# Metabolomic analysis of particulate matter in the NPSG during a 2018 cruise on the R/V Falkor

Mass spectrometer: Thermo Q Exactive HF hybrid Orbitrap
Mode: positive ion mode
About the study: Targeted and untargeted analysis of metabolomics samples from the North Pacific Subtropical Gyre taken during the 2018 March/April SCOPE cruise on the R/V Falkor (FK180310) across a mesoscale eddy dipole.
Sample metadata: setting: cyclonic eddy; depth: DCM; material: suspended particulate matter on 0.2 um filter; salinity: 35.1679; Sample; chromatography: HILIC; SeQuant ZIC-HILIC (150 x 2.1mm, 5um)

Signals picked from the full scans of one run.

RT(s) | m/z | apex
474 | 152.082 | 4.3e4
474 | 313.144 | 4.1e4
475 | 143.049 | 1.9e5
475 | 139.972 | 5.5e4
475 | 165.051 | 5.1e4
475 | 142.055 | 4.8e4
475 | 277.199 | 4.5e4
475 | 221.154 | 4.5e4
475 | 434.239 | 4.3e4
475 | 117.103 | 4.3e4
475 | 85.077 | 3.6e4
476 | 165.071 | 1.3e5
476 | 251.985 | 6.1e4
477 | 223.977 | 2.4e5
477 | 88.040 | 5.6e4
477 | 220.154 | 4.3e4
477 | 114.055 | 4.3e4
477 | 96.045 | 3.9e4
478 | 123.117 | 1.8e5
478 | 241.004 | 5.6e4
478 | 450.270 | 4.2e4
478 | 137.133 | 3.7e4
479 | 292.015 | 2.0e5
479 | 112.040 | 5.7e4
479 | 126.103 | 5.0e4
479 | 140.079 | 4.3e4
479 | 122.547 | 4.1e4
481 | 133.101 | 6.0e4
482 | 338.181 | 3.5e4
483 | 223.097 | 6.6e4
483 | 83.086 | 5.8e4
483 | 198.997 | 5.3e4
483 | 259.154 | 3.9e4
483 | 158.081 | 3.5e4
483 | 362.181 | 3.1e4
484 | 103.087 | 5.6e4
484 | 148.043 | 8.6e4
484 | 113.071 | 4.7e4
484 | 101.080 | 4.2e4
484 | 132.066 | 4.0e4
485 | 295.191 | 4.5e4
487 | 157.170 | 1.2e5
487 | 107.050 | 3.8e4
488 | 80.949 | 2.5e5
488 | 71.050 | 3.9e4
489 | 153.102 | 4.5e4
489 | 299.185 | 3.8e4
490 | 182.081 | 1.2e5
491 | 174.113 | 1.6e5
491 | 198.931 | 5.7e4
492 | 136.047 | 1.9e5
492 | 131.070 | 1.8e5
492 | 82.946 | 9.0e4
492 | 158.118 | 5.4e4
493 | 134.081 | 6.3e4
493 | 96.089 | 4.0e4
494 | 63.027 | 1.3e5
494 | 237.959 | 7.9e4
494 | 222.149 | 5.0e4
494 | 275.149 | 4.3e4
494 | 126.103 | 4.1e4
495 | 192.102 | 5.6e4
495 | 244.912 | 4.9e4
495 | 138.047 | 6.8e4
495 | 169.069 | 3.8e4
495 | 198.113 | 3.4e4
496 | 242.223 | 9.8e4
497 | 179.074 | 2.7e5
497 | 213.099 | 2.2e5
497 | 194.085 | 1.4e5
497 | 239.957 | 1.2e5
497 | 182.060 | 7.7e4
497 | 100.040 | 7.4e4
497 | 218.103 | 4.6e4
497 | 244.191 | 3.4e4
498 | 160.133 | 1.1e5
498 | 198.040 | 5.6e4
499 | 761.011 | 1.5e5
501 | 221.117 | 4.4e4
501 | 87.056 | 3.3e4
502 | 763.008 | 6.8e4
502 | 383.997 | 6.8e4
502 | 272.186 | 3.7e4
503 | 755.021 | 1.8e5
503 | 753.023 | 9.8e4
503 | 184.097 | 3.7e4
504 | 244.913 | 4.0e4
504 | 71.050 | 3.3e4
505 | 759.014 | 2.3e5
505 | 360.202 | 4.1e4
506 | 382.000 | 7.5e4
506 | 249.185 | 4.4e4
507 | 88.113 | 2.1e5
507 | 757.018 | 2.6e5
507 | 136.022 | 4.9e4
507 | 130.050 | 3.6e4
508 | 385.995 | 4.7e4
508 | 127.050 | 4.6e4
508 | 290.269 | 3.6e4
508 | 173.117 | 3.1e4
509 | 237.148 | 4.8e4
510 | 143.154 | 5.5e4
510 | 232.119 | 4.3e4
510 | 198.931 | 3.2e4
511 | 94.546 | 1.8e5
511 | 151.042 | 3.7e4
511 | 141.054 | 3.6e4
511 | 247.167 | 3.6e4
512 | 152.082 | 3.3e4
513 | 113.071 | 4.0e4
513 | 295.190 | 3.5e4
513 | 149.060 | 3.3e4
516 | 718.022 | 3.0e5
516 | 716.025 | 2.4e5
516 | 720.020 | 2.2e5
516 | 343.006 | 1.8e5
516 | 345.003 | 1.7e5
516 | 722.017 | 1.4e5
516 | 341.009 | 1.2e5
516 | 714.029 | 1.1e5
516 | 183.996 | 7.2e4
516 | 181.999 | 7.1e4
516 | 724.013 | 5.5e4
516 | 126.103 | 4.6e4
516 | 83.050 | 4.4e4
516 | 184.097 | 3.1e4
519 | 225.123 | 4.2e4
519 | 187.108 | 4.0e4
519 | 191.107 | 3.2e4
519 | 283.283 | 3.1e4
520 | 94.546 | 1.8e5
521 | 225.149 | 3.5e4
522 | 101.108 | 1.4e5
522 | 183.087 | 3.3e4
523 | 286.165 | 3.7e4
524 | 272.134 | 7.2e4
524 | 347.000 | 5.7e4
524 | 89.060 | 3.8e4
525 | 159.077 | 2.6e5
525 | 255.108 | 4.6e4
525 | 199.181 | 3.5e4
526 | 134.081 | 1.4e5
526 | 97.040 | 4.0e4
528 | 85.077 | 3.2e4
529 | 147.100 | 1.6e5
529 | 266.160 | 5.0e4
529 | 240.123 | 3.3e4
530 | 145.061 | 4.9e4
530 | 504.013 | 3.9e4
530 | 228.160 | 3.4e4
531 | 94.546 | 2.0e5
531 | 253.180 | 3.4e4
532 | 166.136 | 4.1e4
532 | 408.223 | 3.4e4
533 | 176.092 | 3.1e4
534 | 95.050 | 5.7e4
534 | 196.097 | 5.1e4
534 | 506.010 | 3.1e4
535 | 128.071 | 3.3e4
535 | 735.041 | 3.3e4
535 | 356.280 | 3.2e4
536 | 144.113 | 4.7e4
536 | 152.128 | 4.5e4
536 | 398.006 | 4.0e4
536 | 167.154 | 3.3e4
537 | 133.968 | 3.1e4
538 | 170.089 | 4.0e4
538 | 556.534 | 3.4e4
540 | 186.971 | 3.5e4
540 | 197.154 | 3.1e4
541 | 290.003 | 3.9e4
541 | 872.576 | 3.1e4
542 | 555.536 | 3.5e4
543 | 160.108 | 7.0e4
543 | 189.124 | 3.8e4
543 | 579.559 | 3.3e4
544 | 267.159 | 3.8e4
545 | 105.045 | 3.3e4
547 | 116.119 | 3.1e5
547 | 115.123 | 1.3e5
547 | 136.076 | 4.0e4
547 | 163.112 | 3.4e4
548 | 192.123 | 2.5e5
548 | 249.185 | 4.7e4
548 | 286.045 | 3.8e4
548 | 288.933 | 3.2e4
548 | 170.089 | 3.1e4
550 | 175.108 | 1.3e5
550 | 195.069 | 6.2e4
550 | 237.148 | 5.5e4
550 | 156.033 | 4.1e4
550 | 247.058 | 4.0e4
550 | 252.904 | 3.4e4
550 | 202.960 | 3.3e4
551 | 397.045 | 1.6e5
551 | 232.044 | 1.3e5
551 | 73.035 | 5.1e4
551 | 173.092 | 4.3e4
551 | 524.560 | 4.2e4
552 | 710.571 | 6.0e4
